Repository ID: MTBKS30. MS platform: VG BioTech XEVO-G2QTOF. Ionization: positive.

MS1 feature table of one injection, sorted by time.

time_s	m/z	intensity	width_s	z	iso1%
730	367.187	5.0e2	2	-	-
730	234.962	4.3e2	1	-	-
730	466.337	4.2e2	2	-	-
731	381.168	3.3e2	1	-	-
731	234.966	6.6e2	0	-	-
731	338.342	3.6e2	1	-	-
731	289.142	6.5e2	1	-	-
731	335.200	6.0e2	2	-	-
731	363.159	2.7e2	2	-	-
731	349.178	6.0e2	2	-	-
731	236.145	3.4e2	1	-	-
731	112.087	3.2e2	2	-	-
731	351.194	5.0e2	1	-	-
731	130.159	5.9e2	7	-	-
731	236.966	4.8e2	2	-	-
731	240.160	3.7e2	2	-	-
731	187.126	2.8e2	3	-	-
732	111.021	2.8e2	1	-	-
732	189.962	3.1e2	1	-	-
732	365.172	4.2e2	4	-	-
732	236.962	5.4e2	4	-	-
732	236.142	2.9e2	1	-	-
733	349.172	4.3e2	1	-	-
733	367.182	3.0e2	0	-	-
733	170.096	3.2e2	1	-	-
733	231.099	3.0e2	0	-	-
733	200.165	2.8e2	1	-	-
733	367.189	4.8e2	1	-	-
733	363.155	3.3e2	2	-	-
733	236.969	2.9e2	1	-	-
734	136.018	2.8e2	1	-	-
734	335.191	3.5e2	1	-	-
734	351.188	3.8e2	1	-	-
734	236.146	3.5e2	1	-	-
734	353.209	3.4e2	2	-	-
734	184.135	2.9e2	5	-	-
734	143.125	3.2e2	2	-	-
734	335.200	5.6e2	1	-	-
735	236.140	3.1e2	1	-	-
735	170.099	3.0e2	1	-	-
735	171.149	5.9e2	8	1	13
735	171.153	4.4e2	2	-	-
735	367.183	3.8e2	3	-	-
735	100.076	3.1e2	0	-	-
735	236.142	3.8e2	1	-	-
735	234.963	4.8e2	2	-	-
735	236.965	4.5e2	1	-	-
736	349.188	4.4e2	0	-	-
736	153.143	4.0e2	1	-	-
736	399.197	2.8e2	1	-	-
736	236.143	4.0e2	1	-	-
736	254.154	4.4e2	5	-	-
736	234.957	3.2e2	3	-	-
736	525.227	3.3e2	1	-	-
736	170.096	3.6e2	2	-	-
736	184.133	3.1e2	2	-	-
737	353.204	3.2e2	0	-	-
737	202.180	5.9e2	4	-	-
737	112.086	2.9e2	1	-	-
737	234.964	6.5e2	1	-	-
737	153.138	7.0e2	12	-	-
737	353.213	2.8e2	1	-	-
737	351.190	3.6e2	1	-	-
737	233.082	3.2e2	1	-	-
737	335.199	5.4e2	3	-	-
737	143.125	3.7e2	1	-	-
738	236.148	2.9e2	2	-	-
738	136.019	2.8e2	1	-	-
738	254.154	4.3e2	2	-	-
738	354.406	3.4e2	7	-	-
738	367.188	5.1e2	3	-	-
738	236.145	3.9e2	1	-	-
739	200.128	3.1e2	2	-	-
739	234.968	4.5e2	1	-	-
739	351.197	4.4e2	2	-	-
739	184.133	3.7e2	7	-	-
739	289.147	3.9e2	1	-	-
739	399.194	3.3e2	1	-	-
739	111.021	2.8e2	1	-	-
739	353.211	4.7e2	0	-	-
739	240.160	4.4e2	2	-	-
739	354.408	3.2e2	1	-	-
740	349.180	5.5e2	4	-	-
740	254.151	4.3e2	1	-	-
740	143.128	3.0e2	2	-	-
740	104.107	5.4e2	2	-	-
740	289.144	5.3e2	2	-	-
740	236.963	6.4e2	9	-	-
740	236.142	4.0e2	1	-	-
740	354.417	3.7e2	1	-	-
741	234.965	6.1e2	2	-	-
741	143.125	4.0e2	3	-	-
741	236.147	3.2e2	2	-	-
741	335.196	5.2e2	3	-	-
741	200.130	3.0e2	1	-	-
741	335.204	4.7e2	2	-	-
741	100.076	3.5e2	2	-	-
741	363.148	3.5e2	1	-	-
741	202.178	4.6e2	1	-	-
741	363.159	3.8e2	2	-	-
741	254.155	4.5e2	1	-	-
741	136.021	2.8e2	2	-	-
741	207.159	3.7e2	1	-	-
741	349.178	5.8e2	3	-	-
742	112.087	3.8e2	3	-	-
742	130.162	2.8e2	1	-	-
742	202.180	4.4e2	1	-	-
742	381.168	2.7e2	1	-	-
742	170.095	4.6e2	1	-	-
742	240.160	3.6e2	2	-	-
742	200.131	3.1e2	2	-	-
742	365.168	4.2e2	3	-	-
743	353.212	3.1e2	2	-	-
743	367.195	3.7e2	1	-	-
743	367.179	3.4e2	1	-	-
743	235.178	3.4e2	1	-	-
743	136.022	3.9e2	1	-	-
743	200.127	2.8e2	2	-	-
743	366.375	2.8e2	1	-	-
744	351.190	4.2e2	0	-	-
744	335.200	4.8e2	3	-	-
744	363.155	3.1e2	1	-	-
744	236.143	3.6e2	1	-	-
744	366.372	4.5e2	2	-	-
744	365.172	4.0e2	1	-	-
745	240.161	4.4e2	7	-	-
745	349.184	3.7e2	1	-	-
745	170.097	3.4e2	2	-	-
745	240.157	3.5e2	1	-	-
745	536.178	3.8e2	1	-	-
745	245.110	4.5e2	1	-	-
745	558.094	6.4e2	1	-	-
746	245.120	4.2e2	1	-	-
746	366.374	5.2e2	2	-	-
746	349.180	4.4e2	1	-	-
746	367.186	4.1e2	4	-	-
746	143.128	3.4e2	1	-	-
746	236.144	5.0e2	4	-	-
746	202.180	5.4e2	3	-	-
746	569.360	5.2e2	2	1	42
746	367.191	4.3e2	1	-	-
746	559.097	7.1e2	2	1	54
746	236.961	4.7e2	1	-	-
746	104.109	4.3e2	3	-	-
746	143.124	3.4e2	2	-	-
746	338.339	2.8e2	1	-	-
747	351.191	4.0e2	1	-	-
747	289.145	3.8e2	3	-	-
747	112.085	2.9e2	1	-	-
747	536.162	6.7e2	4	-	-
747	171.149	6.3e2	13	-	-
747	349.174	5.1e2	1	-	-
747	365.166	3.1e2	1	-	-
747	363.159	2.9e2	4	-	-
747	136.019	2.8e2	1	-	-
747	254.151	4.0e2	2	-	-
747	366.377	2.9e2	1	-	-
747	381.164	3.2e2	3	-	-
747	251.188	2.9e2	1	-	-
747	184.131	2.8e2	2	-	-
747	363.154	2.8e2	2	-	-
747	124.083	3.2e2	2	-	-
748	537.167	3.6e2	3	1	41
748	365.173	4.9e2	2	-	-
748	335.204	3.2e2	2	-	-
749	234.966	5.0e2	2	-	-
749	354.409	3.0e2	4	-	-
749	279.097	2.9e2	3	-	-
749	236.963	7.2e2	3	-	-
749	367.185	4.5e2	1	-	-
750	557.108	5.7e2	1	-	-
750	340.351	2.9e2	3	-	-
750	565.148	2.8e2	1	-	-
750	353.211	3.4e2	3	-	-
750	335.197	4.8e2	6	-	-
750	143.126	3.7e2	1	-	-
750	254.152	4.5e2	2	-	-
750	236.961	5.5e2	3	-	-
751	559.101	4.1e2	2	-	-
751	349.178	6.1e2	1	-	-
751	351.195	5.0e2	3	-	-
751	558.093	6.3e2	1	-	-
751	240.161	3.5e2	1	-	-
751	254.156	4.9e2	2	-	-
751	170.097	2.9e2	1	-	-
752	234.963	6.2e2	2	-	-
752	335.202	5.8e2	1	-	-
752	559.091	3.9e2	2	-	-
752	349.184	3.6e2	1	-	-
752	365.172	4.6e2	3	-	-
752	184.136	3.4e2	3	-	-
752	202.181	4.0e2	2	-	-
752	367.187	4.2e2	3	-	-
752	349.181	5.4e2	1	-	-
753	536.169	3.9e2	1	-	-
753	207.158	3.1e2	1	-	-
753	111.020	3.0e2	1	-	-
753	289.144	5.7e2	2	-	-
753	367.190	4.9e2	1	-	-
753	354.408	3.6e2	3	-	-
753	351.193	5.1e2	1	-	-
753	349.174	4.7e2	1	-	-
754	335.198	5.8e2	7	-	-
754	363.158	3.6e2	1	-	-
754	236.964	5.2e2	2	-	-
754	367.182	4.1e2	1	-	-
754	557.106	3.6e2	1	-	-
754	236.967	4.8e2	1	-	-
755	200.164	2.9e2	2	-	-
755	349.184	3.5e2	1	-	-
755	182.191	3.1e2	3	-	-
755	171.149	5.2e2	4	-	-
755	254.152	5.3e2	1	-	-
755	289.141	5.3e2	5	-	-
755	365.167	4.5e2	1	-	-
755	254.155	6.6e2	4	-	-
755	236.144	6.1e2	2	-	-
755	182.186	3.1e2	2	-	-
756	399.203	3.2e2	1	-	-
756	367.192	3.1e2	1	-	-
756	365.172	4.1e2	2	-	-
756	525.226	4.5e2	1	-	-
756	234.965	5.2e2	1	-	-
756	254.150	4.4e2	1	-	-
756	240.160	6.8e2	8	-	-
756	170.096	2.9e2	2	-	-
757	236.146	4.9e2	3	-	-
757	236.142	3.9e2	1	-	-
757	225.174	3.4e2	1	-	-
757	349.180	4.2e2	1	-	-
757	399.188	3.0e2	1	-	-
757	187.127	3.0e2	4	-	-
757	234.962	6.2e2	3	-	-
757	363.156	2.9e2	1	-	-
757	200.163	2.8e2	1	-	-
757	100.075	2.8e2	1	-	-
757	338.344	3.3e2	0	-	-
757	182.190	2.9e2	1	-	-
758	236.962	5.3e2	2	-	-
758	184.133	6.0e2	3	-	-
758	171.151	5.4e2	1	-	-
758	143.129	4.0e2	1	-	-
758	245.114	7.2e2	5	-	-
759	381.164	3.6e2	1	-	-
759	112.087	6.8e2	6	-	-
759	236.143	5.1e2	3	1	22
759	170.094	2.8e2	2	-	-
759	130.159	5.3e2	2	-	-
759	184.130	4.8e2	2	-	-
759	289.142	4.8e2	1	-	-
760	367.183	3.5e2	1	-	-
760	335.203	4.6e2	2	-	-
760	289.137	3.6e2	1	-	-
760	525.227	3.0e2	1	-	-
760	240.157	4.2e2	1	-	-
760	143.128	3.5e2	1	-	-
760	367.193	3.0e2	2	-	-
760	365.168	4.0e2	1	-	-
761	349.177	5.6e2	4	-	-
761	365.177	3.3e2	2	-	-
761	254.159	2.9e2	1	-	-
761	171.152	4.0e2	1	-	-
761	289.142	5.1e2	1	-	-
761	236.963	5.5e2	5	-	-
761	146.979	5.3e2	1	-	-
761	254.154	4.3e2	1	-	-
761	189.960	2.8e2	1	-	-
762	234.964	6.4e2	4	-	-
762	236.146	2.9e2	1	-	-
762	289.139	6.8e2	1	-	-
762	365.170	2.8e2	2	-	-
762	171.149	5.2e2	1	-	-
763	187.125	2.9e2	1	-	-
763	349.178	6.2e2	4	-	-
763	143.121	3.9e2	3	-	-
763	335.194	3.8e2	2	-	-
763	367.189	4.1e2	5	-	-
763	236.143	2.8e2	1	-	-
763	236.965	5.5e2	1	-	-
763	254.158	3.2e2	2	-	-
764	245.114	6.1e2	1	-	-
764	351.201	3.1e2	1	-	-
764	234.963	6.6e2	4	-	-
764	363.155	2.9e2	1	-	-
764	365.164	3.7e2	1	1	18
764	351.194	3.5e2	4	-	-
764	136.023	2.9e2	1	-	-
764	365.171	4.1e2	3	1	35
765	251.185	2.9e2	2	-	-
765	245.117	6.6e2	3	-	-
765	153.135	3.7e2	1	-	-
765	289.142	5.8e2	4	-	-
765	351.187	3.5e2	1	-	-
765	236.965	5.6e2	1	-	-
766	335.200	4.8e2	1	-	-
766	104.106	4.1e2	1	-	-
766	391.041	4.8e2	1	-	-
766	200.133	4.5e2	1	-	-
766	132.137	4.3e2	1	-	-
766	243.883	4.2e2	0	-	-
766	441.112	6.9e2	1	-	-
766	382.929	6.7e2	1	1	41
766	169.046	4.4e2	1	-	-
766	233.079	3.6e2	2	-	-
766	113.517	3.4e2	0	-	-
766	179.990	3.1e2	1	-	-
766	294.192	3.0e2	1	-	-
766	240.157	2.8e2	1	-	-
766	463.165	2.8e2	1	-	-
767	307.082	6.6e2	1	-	-
767	249.124	6.3e2	1	-	-
767	200.128	5.7e2	1	-	-
767	355.932	5.7e2	1	-	-
767	425.156	5.6e2	1	1	41
767	92.503	5.4e2	0	-	-
767	438.054	4.7e2	1	-	-
767	268.948	4.7e2	1	-	-
767	321.128	4.4e2	1	-	-
767	184.018	4.4e2	0	-	-
767	172.985	4.2e2	1	-	-
767	453.214	4.1e2	1	-	-
767	158.081	3.7e2	2	-	-
767	94.545	3.7e2	0	-	-
767	250.130	3.6e2	1	-	-
767	336.918	3.5e2	1	-	-
767	121.066	3.2e2	1	-	-
767	214.013	2.9e2	1	-	-
767	95.044	2.7e2	1	-	-
767	203.563	6.9e2	1	-	-
767	249.045	6.3e2	1	-	-
767	116.071	6.3e2	1	-	-
767	127.969	4.1e2	0	-	-
767	158.117	4.1e2	1	-	-
767	118.085	3.6e2	1	-	-
767	303.085	2.9e2	1	-	-
767	183.961	7.1e2	1	-	-
767	438.040	5.3e2	0	-	-
767	85.027	4.1e2	1	-	-
767	341.898	4.1e2	2	-	-
767	121.063	3.1e2	1	-	-
767	304.892	5.8e2	2	-	-
767	145.049	5.7e2	1	-	-
767	648.209	5.3e2	1	-	-
767	85.031	4.0e2	1	-	-
767	290.058	3.9e2	1	-	-
767	201.024	3.9e2	0	-	-
767	314.906	3.6e2	1	-	-
767	371.084	2.7e2	1	-	-
767	399.046	7.2e2	2	-	-
767	160.026	7.2e2	1	-	-
767	382.938	3.3e2	1	-	-
767	221.537	7.0e2	1	-	-
767	282.999	6.3e2	1	-	-
767	179.997	5.8e2	1	-	-
767	199.001	3.6e2	1	-	-
767	143.050	3.4e2	1	-	-
767	401.046	3.4e2	1	-	-
767	211.532	3.2e2	1	-	-
767	97.028	2.7e2	2	-	-
767	200.126	4.2e2	1	-	-
767	210.999	3.5e2	1	-	-
767	279.004	3.3e2	1	-	-
767	284.990	3.2e2	1	-	-
767	221.991	2.8e2	1	-	-
767	278.021	5.3e2	1	-	-
767	241.052	5.2e2	1	-	-
767	157.974	3.8e2	2	-	-
767	94.546	3.8e2	1	-	-
767	183.987	3.2e2	1	-	-
767	300.897	2.9e2	1	-	-
767	110.524	2.8e2	1	-	-
768	176.969	5.3e2	1	-	-
768	136.061	5.2e2	2	-	-
768	218.978	4.2e2	2	-	-
768	125.970	4.1e2	2	-	-
768	138.970	3.5e2	1	-	-
768	147.075	3.4e2	1	-	-
768	260.009	3.2e2	1	-	-
768	331.040	2.7e2	1	-	-
768	231.979	4.4e2	1	-	-
768	113.518	4.0e2	1	-	-
768	180.008	4.0e2	1	-	-
768	399.038	3.7e2	1	-	-
768	138.978	3.5e2	2	-	-
768	334.912	3.5e2	1	-	-
768	315.937	3.2e2	1	-	-
768	309.012	3.1e2	1	-	-
768	196.992	3.1e2	1	-	-
768	303.901	2.9e2	1	-	-
768	231.975	6.0e2	1	-	-
768	236.988	5.7e2	2	-	-
768	92.006	4.9e2	1	-	-
768	295.881	4.5e2	1	-	-
768	99.969	5.5e2	2	-	-
768	263.896	3.7e2	1	-	-
768	95.045	3.5e2	0	-	-
768	91.007	7.3e2	2	-	-
768	144.988	6.6e2	1	-	-
768	117.960	5.3e2	2	-	-
768	182.021	4.9e2	1	-	-
